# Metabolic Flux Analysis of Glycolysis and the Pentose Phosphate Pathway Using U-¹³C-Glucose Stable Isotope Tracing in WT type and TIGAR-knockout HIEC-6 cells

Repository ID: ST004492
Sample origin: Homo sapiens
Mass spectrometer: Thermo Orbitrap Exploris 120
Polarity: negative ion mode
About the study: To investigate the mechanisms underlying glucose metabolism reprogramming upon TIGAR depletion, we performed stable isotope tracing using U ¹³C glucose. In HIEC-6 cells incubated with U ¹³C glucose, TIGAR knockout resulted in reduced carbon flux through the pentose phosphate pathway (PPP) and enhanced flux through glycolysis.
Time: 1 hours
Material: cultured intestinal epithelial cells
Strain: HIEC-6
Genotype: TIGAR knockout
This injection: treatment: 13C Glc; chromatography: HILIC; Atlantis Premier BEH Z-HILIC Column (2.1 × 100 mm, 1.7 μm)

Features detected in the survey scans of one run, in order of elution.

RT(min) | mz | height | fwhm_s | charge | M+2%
0.40 | 788.5447 | 8.1e5 | 4 | 1 | -
0.40 | 722.5340 | 5.3e5 | 4 | 1 | -
0.40 | 764.5445 | 3.9e5 | 4 | 1 | 74
0.40 | 123.0192 | 3.8e5 | 1 | - | -
0.40 | 323.1687 | 2.3e5 | 2 | - | -
0.41 | 239.2017 | 1.5e6 | 3 | 1 | -
0.41 | 251.2017 | 1.3e6 | 3 | 1 | -
0.41 | 342.2471 | 1.0e6 | 4 | 1 | -
0.41 | 309.2048 | 8.6e5 | 2 | - | -
0.41 | 354.2471 | 8.1e5 | 3 | 1 | -
0.41 | 152.0353 | 6.0e5 | 1 | - | -
0.41 | 748.5285 | 4.7e5 | 3 | - | -
0.41 | 788.5232 | 4.6e5 | 3 | 1 | -
0.41 | 419.2391 | 3.7e5 | 3 | - | -
0.41 | 402.3589 | 2.9e5 | 3 | 1 | -
0.41 | 742.5390 | 2.3e5 | 4 | - | -
0.41 | 218.9862 | 2.3e5 | 1 | - | -
0.41 | 580.2679 | 2.2e5 | 2 | - | -
0.41 | 720.4978 | 2.0e5 | 3 | - | -
0.41 | 365.1394 | 1.1e6 | 2 | 1 | -
0.41 | 249.1861 | 6.3e5 | 2 | - | -
0.41 | 746.5133 | 5.4e5 | 4 | 1 | -
0.41 | 149.0608 | 4.6e5 | 3 | - | -
0.41 | 764.5231 | 4.0e5 | 3 | 1 | 27
0.41 | 722.5127 | 3.9e5 | 4 | - | -
0.41 | 247.1704 | 1.9e5 | 3 | - | -
0.42 | 237.1860 | 1.4e6 | 3 | 1 | -
0.42 | 666.4506 | 7.6e5 | 3 | 1 | -
0.42 | 357.1495 | 3.9e5 | 3 | - | -
0.42 | 299.0265 | 3.1e5 | 3 | - | -
0.42 | 664.4350 | 2.7e5 | 3 | - | -
0.42 | 283.1374 | 2.3e5 | 2 | - | -
0.42 | 445.1868 | 2.2e5 | 3 | - | -
0.42 | 720.5182 | 2.1e5 | 3 | - | -
0.42 | 340.2101 | 2.0e5 | 4 | - | -
0.42 | 132.0204 | 1.9e5 | 1 | - | -
0.42 | 135.0451 | 1.0e6 | 1 | - | -
0.42 | 328.2314 | 9.1e5 | 4 | 1 | -
0.42 | 299.2592 | 7.7e5 | 4 | 1 | -
0.42 | 283.1106 | 4.1e5 | 2 | - | -
